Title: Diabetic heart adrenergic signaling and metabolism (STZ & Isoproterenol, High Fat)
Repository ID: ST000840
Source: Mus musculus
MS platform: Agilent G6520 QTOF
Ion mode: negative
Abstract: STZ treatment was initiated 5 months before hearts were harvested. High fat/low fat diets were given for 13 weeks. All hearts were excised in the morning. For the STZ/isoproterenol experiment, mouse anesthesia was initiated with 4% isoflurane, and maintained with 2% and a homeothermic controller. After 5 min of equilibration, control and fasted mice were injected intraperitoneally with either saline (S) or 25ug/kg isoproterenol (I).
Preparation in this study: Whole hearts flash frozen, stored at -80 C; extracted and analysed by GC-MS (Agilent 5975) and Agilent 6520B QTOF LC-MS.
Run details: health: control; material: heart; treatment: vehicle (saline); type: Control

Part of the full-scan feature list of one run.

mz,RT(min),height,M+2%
770.540,33.38,1.5e3,-
701.484,33.40,8.1e2,-
878.544,33.42,8.1e2,-
725.490,33.43,4.1e3,-
823.540,33.43,2.0e3,-
817.550,33.43,1.4e3,-
784.557,33.45,3.2e3,-
247.033,33.45,1.2e3,-
767.512,33.45,8.7e2,-
848.563,33.47,3.2e3,-
211.072,33.47,1.1e3,-
824.529,33.48,1.0e3,-
991.922,33.48,8.6e2,-
766.510,33.50,1.3e3,-
785.559,33.52,1.7e3,-
771.543,33.52,8.7e2,-
726.506,33.53,3.3e3,-
282.239,33.53,9.6e2,-
883.553,33.53,9.1e2,-
753.501,33.55,8.4e2,-
700.504,33.57,1.3e3,-
867.527,33.57,1.1e3,-
465.110,33.57,9.9e2,-
867.538,33.58,1.4e3,-
754.515,33.58,1.3e3,-
758.492,33.58,9.9e2,-
701.496,33.58,9.1e2,-
788.516,33.58,8.3e2,-
861.527,33.60,8.3e2,-
779.538,33.62,8.3e2,-
864.543,33.65,2.4e3,79
232.989,33.67,1.0e3,-
958.205,33.67,9.1e2,-
280.224,33.68,1.6e3,-
780.533,33.68,1.2e3,-
786.524,33.70,8.2e2,-
721.455,33.71,1.5e3,-
914.557,33.71,1.1e3,-
862.532,33.71,8.4e2,-
842.526,33.73,1.3e3,-
841.518,33.73,8.2e2,-
600.216,33.75,9.2e2,-
280.225,33.78,1.8e3,-
805.560,33.78,8.4e2,-
325.019,33.80,8.3e2,-
683.551,33.80,8.1e2,-
824.536,33.81,9.3e2,-
658.553,33.83,1.2e3,-
727.522,33.83,1.2e3,-
840.524,33.85,1.4e3,-
753.507,33.88,8.4e2,-
788.507,33.88,8.4e2,-
802.548,33.88,8.1e2,-
637.187,33.90,1.3e3,-
465.113,33.90,9.6e2,-
907.596,33.91,1.0e3,-
913.553,33.93,1.8e3,-
871.581,33.93,1.1e3,-
882.552,33.95,1.8e3,-
908.576,33.96,2.1e3,-
890.552,33.96,1.2e3,-
683.561,33.96,9.5e2,-
120.032,33.96,8.2e2,-
878.569,34.00,9.4e2,-
700.524,34.01,1.2e3,-
232.915,34.01,1.1e3,-
906.593,34.03,1.6e3,-
824.528,34.03,9.8e2,-
465.107,34.03,9.3e2,-
828.963,34.05,1.1e3,-
275.094,34.05,8.0e2,-
909.577,34.06,1.3e3,-
700.515,34.08,1.3e3,-
208.064,34.08,8.7e2,-
658.544,34.11,1.2e3,-
367.228,34.11,8.5e2,-
230.976,34.11,8.2e2,-
671.569,34.13,9.4e2,-
136.929,34.13,9.1e2,-
849.568,34.13,8.6e2,-
701.496,34.13,8.4e2,-
806.549,34.15,1.4e3,-
834.517,34.16,1.2e3,-
444.122,34.16,9.0e2,-
727.514,34.18,1.1e3,-
873.592,34.18,8.7e2,-
806.563,34.20,1.3e3,-
671.562,34.21,9.9e2,-
842.540,34.21,9.2e2,-
232.992,34.23,9.0e2,-
772.519,34.26,8.6e2,-
883.563,34.26,8.4e2,-
233.032,34.28,9.3e2,-
817.539,34.30,9.8e2,-
828.970,34.30,8.5e2,-
700.522,34.31,1.2e3,-
198.945,34.31,1.1e3,-
781.526,34.33,8.4e2,-
176.038,34.34,1.3e3,-
198.946,34.34,9.5e2,-
